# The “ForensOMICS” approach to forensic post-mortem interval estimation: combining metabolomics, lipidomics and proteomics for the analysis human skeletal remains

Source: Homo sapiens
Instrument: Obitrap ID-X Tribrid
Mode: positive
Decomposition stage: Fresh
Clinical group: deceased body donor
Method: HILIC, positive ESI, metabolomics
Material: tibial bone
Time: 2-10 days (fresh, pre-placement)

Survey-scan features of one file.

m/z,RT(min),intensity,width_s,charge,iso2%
504.0220,2.11,2.7e5,3,3,-
510.6999,2.11,2.2e5,3,-,-
320.1845,2.11,1.7e5,4,-,-
741.5132,2.12,3.8e5,5,2,-
543.3855,2.12,3.8e5,3,-,-
579.3589,2.12,3.8e5,4,2,-
556.4036,2.12,2.1e5,3,-,-
386.2531,2.12,1.4e5,5,-,-
327.0066,2.13,1.6e5,5,-,-
548.0480,2.13,3.8e5,6,-,-
763.5265,2.13,3.3e5,6,2,-
301.2151,2.15,2.2e5,5,-,-
374.2895,2.15,1.8e5,5,-,-
193.1427,2.15,1.8e5,5,-,-
562.7236,2.15,3.3e5,5,-,-
331.2466,2.15,3.1e5,7,-,-
601.4162,2.15,2.9e5,3,3,-
645.3983,2.15,1.9e5,3,2,-
230.1742,2.15,1.7e5,3,-,-
349.1991,2.15,1.5e5,6,-,-
111.0912,2.15,1.5e5,3,-,-
275.1995,2.15,1.4e5,6,-,-
377.2295,2.16,3.6e5,5,-,-
313.2361,2.16,3.4e5,6,-,-
309.2048,2.16,3.3e5,5,-,-
623.3849,2.16,3.1e5,3,-,-
577.3979,2.16,3.0e5,4,-,-
785.5389,2.16,2.8e5,4,-,-
277.2151,2.16,2.5e5,5,-,-
317.2100,2.16,2.3e5,3,-,-
367.2094,2.16,2.2e5,6,-,-
644.9569,2.16,1.9e5,2,-,-
195.1372,2.16,1.7e5,5,-,-
807.5528,2.16,1.5e5,5,2,-
270.1689,2.16,1.5e5,3,-,-
172.1325,2.16,1.5e5,3,-,-
414.2842,2.16,1.4e5,3,-,-
409.3198,2.16,1.3e5,7,-,-
369.2256,2.16,1.3e5,3,-,-
272.1846,2.16,1.2e5,3,-,-
154.0969,2.16,1.2e5,3,-,-
682.9967,2.16,1.2e5,9,-,-
100.1799,2.16,1.2e5,4,-,-
100.2375,2.16,1.0e5,4,-,-
291.1944,2.16,1.0e5,9,-,-
100.1817,2.16,9.8e4,3,-,-
116.0701,2.16,9.0e4,3,-,-
616.7645,2.16,8.8e4,7,-,-
268.1897,2.16,8.5e4,6,-,-
100.2357,2.16,8.2e4,4,-,-
120.0550,2.16,7.4e4,5,-,-
238.0922,2.16,6.9e4,5,-,-
351.2145,2.17,3.6e5,6,-,-
274.1639,2.17,3.2e5,3,-,-
333.2047,2.17,3.1e5,6,-,-
433.2801,2.17,3.0e5,4,-,-
198.1481,2.17,3.0e5,5,-,-
155.1060,2.17,2.4e5,5,-,-
616.0930,2.17,2.4e5,3,3,-
544.3794,2.17,2.3e5,2,3,-
529.7038,2.17,2.1e5,4,3,-
173.1165,2.17,2.1e5,5,-,-
136.0864,2.17,1.9e5,3,-,-
667.4123,2.17,1.7e5,3,-,-
631.4440,2.17,1.5e5,5,-,-
391.2085,2.17,1.5e5,3,-,-
559.0548,2.17,1.5e5,6,-,-
202.1430,2.17,1.4e5,3,-,-
315.1944,2.17,1.4e5,3,-,-
256.1534,2.17,1.4e5,3,-,-
624.4539,2.17,1.4e5,5,-,-
461.2897,2.17,1.2e5,3,-,-
395.2403,2.17,9.8e4,5,-,-
407.2031,2.17,9.6e4,3,-,-
109.1007,2.17,9.0e4,4,-,-
416.2998,2.17,8.9e4,9,-,-
184.1325,2.17,8.1e4,9,-,-
683.4680,2.18,2.7e5,2,-,-
239.1381,2.18,2.0e5,3,-,-
666.9709,2.18,1.5e5,5,-,-
491.8744,2.18,1.4e5,5,-,-
330.2626,2.18,1.4e5,3,-,-
213.1477,2.18,1.3e5,4,-,-
346.2580,2.18,1.3e5,6,-,-
688.9824,2.18,1.3e5,5,-,-
269.1849,2.18,9.2e4,4,-,-
365.1933,2.18,7.6e4,7,-,-
577.4010,2.19,1.8e5,5,-,-
265.1455,2.19,1.4e5,4,-,-
592.0753,2.19,1.3e5,6,-,-
925.6415,2.20,2.9e5,5,-,-
165.1114,2.20,1.7e5,3,-,-
483.3022,2.20,1.3e5,4,-,-
253.1636,2.21,3.1e5,4,-,-
353.1980,2.21,2.6e5,3,1,-
867.5996,2.21,2.0e5,6,-,-
229.1174,2.21,1.9e5,4,-,-
688.4818,2.21,1.9e5,6,-,-
393.1910,2.21,1.6e5,3,-,-
103.0749,2.21,1.4e5,4,-,-
261.1256,2.21,1.3e5,3,-,-
312.3612,2.21,1.1e5,3,-,-
197.0914,2.21,1.1e5,2,-,-
147.1010,2.21,9.9e4,2,-,-
384.2229,2.21,9.7e4,3,-,-
363.2012,2.21,7.0e4,4,-,-
241.1537,2.21,6.1e4,5,-,-
559.3891,2.22,1.4e5,6,-,-
505.3155,2.22,1.2e5,4,-,-
270.1900,2.22,1.2e5,4,-,-
573.7303,2.22,1.0e5,7,3,-
314.2162,2.23,2.4e5,5,-,-
911.6254,2.23,1.7e5,5,-,-
297.1898,2.23,9.6e4,5,-,-
630.4401,2.23,7.5e4,6,3,-
302.1699,2.23,6.3e4,5,-,-
599.0863,2.24,2.8e5,7,-,-
284.3300,2.24,2.2e5,3,-,-
830.0664,2.24,1.7e5,5,-,-
437.2162,2.24,1.4e5,4,-,-
203.0805,2.24,1.3e5,4,-,-
660.9836,2.24,1.3e5,7,-,-
665.9184,2.24,1.2e5,8,-,-
645.7801,2.24,1.2e5,5,-,-
149.0227,2.24,1.1e5,4,-,-
964.7101,2.24,9.6e4,7,-,-
255.1692,2.24,9.4e4,7,-,-
689.9274,2.24,9.4e4,3,-,-
394.3515,2.24,9.1e4,8,-,-
744.5809,2.24,7.7e4,23,-,-
212.1385,2.24,7.6e4,3,-,-
243.1329,2.24,7.6e4,4,-,-
187.1255,2.24,6.6e4,5,-,-
211.1070,2.24,6.5e4,11,-,-
195.1120,2.24,6.0e4,5,-,-
270.1438,2.25,3.4e5,7,-,-
314.3405,2.25,1.8e5,3,-,-
527.3285,2.25,1.0e5,5,2,-
223.1530,2.25,9.0e4,5,-,-
358.2426,2.26,3.7e5,4,-,-
217.1061,2.26,3.6e5,4,-,-
732.5081,2.26,3.3e5,4,2,-
395.3042,2.26,2.6e5,4,-,-
628.4370,2.26,2.6e5,5,-,-
483.3751,2.26,2.2e5,4,-,-
186.1117,2.26,2.2e5,4,-,-
710.9966,2.26,1.9e5,4,-,-
388.2684,2.26,1.5e5,5,-,-
674.4658,2.26,1.5e5,5,-,-
469.3596,2.26,1.3e5,5,-,-
267.1579,2.26,1.2e5,4,-,-
348.2525,2.26,1.1e5,4,-,-
139.0860,2.26,9.4e4,7,-,-
851.5778,2.26,8.8e4,7,2,-
700.5546,2.26,8.3e4,8,-,-
197.1277,2.26,7.8e4,6,-,-
296.1231,2.26,6.6e4,5,-,-
711.4373,2.26,6.3e4,5,-,-
117.1017,2.27,1.4e5,4,-,-
200.1274,2.27,1.0e5,9,-,-
323.1615,2.27,6.0e4,5,-,-
696.9811,2.28,9.7e4,5,-,-
675.1342,2.28,7.9e4,4,3,-
156.0649,2.28,7.4e4,8,-,-
402.2688,2.29,2.5e5,4,-,-
144.0649,2.29,2.4e5,4,-,-
754.5199,2.29,2.2e5,5,2,-
494.8105,2.29,1.2e5,11,-,-
477.2901,2.29,1.2e5,5,-,-
185.0914,2.29,8.6e4,8,-,-
140.0701,2.29,8.2e4,3,-,-
549.3411,2.29,7.7e4,4,-,-
874.0933,2.29,7.2e4,4,-,-
577.3644,2.29,7.0e4,11,-,-
628.7716,2.29,6.7e4,3,-,-
222.1228,2.29,6.1e4,5,-,-
520.3126,2.29,3.4e5,4,-,-
955.1499,2.29,2.7e5,5,-,-
253.2629,2.29,2.6e5,3,-,-
776.5342,2.29,2.2e5,5,2,-
446.2947,2.29,1.7e5,5,-,-
526.4294,2.29,1.2e5,9,-,-
905.6925,2.29,1.0e5,5,-,-
588.4056,2.29,1.0e5,5,-,-
226.1177,2.29,9.8e4,8,-,-
718.4917,2.29,7.8e4,5,2,-
318.2780,2.29,7.3e4,3,-,-
167.1172,2.29,6.0e4,4,-,-
228.2677,2.30,3.9e5,4,-,-
515.5493,2.30,2.8e5,3,1,-
393.2097,2.30,7.0e4,5,-,-
267.1791,2.30,6.2e4,5,-,-
955.6525,2.32,1.2e5,7,-,-
252.1585,2.33,1.7e5,4,-,-
356.3515,2.33,1.5e5,7,-,-
490.3204,2.33,1.2e5,4,-,-
199.1070,2.33,1.1e5,6,-,-
798.5462,2.33,1.1e5,4,2,-
215.2556,2.33,8.9e4,2,-,-
341.1565,2.33,8.4e4,4,-,-
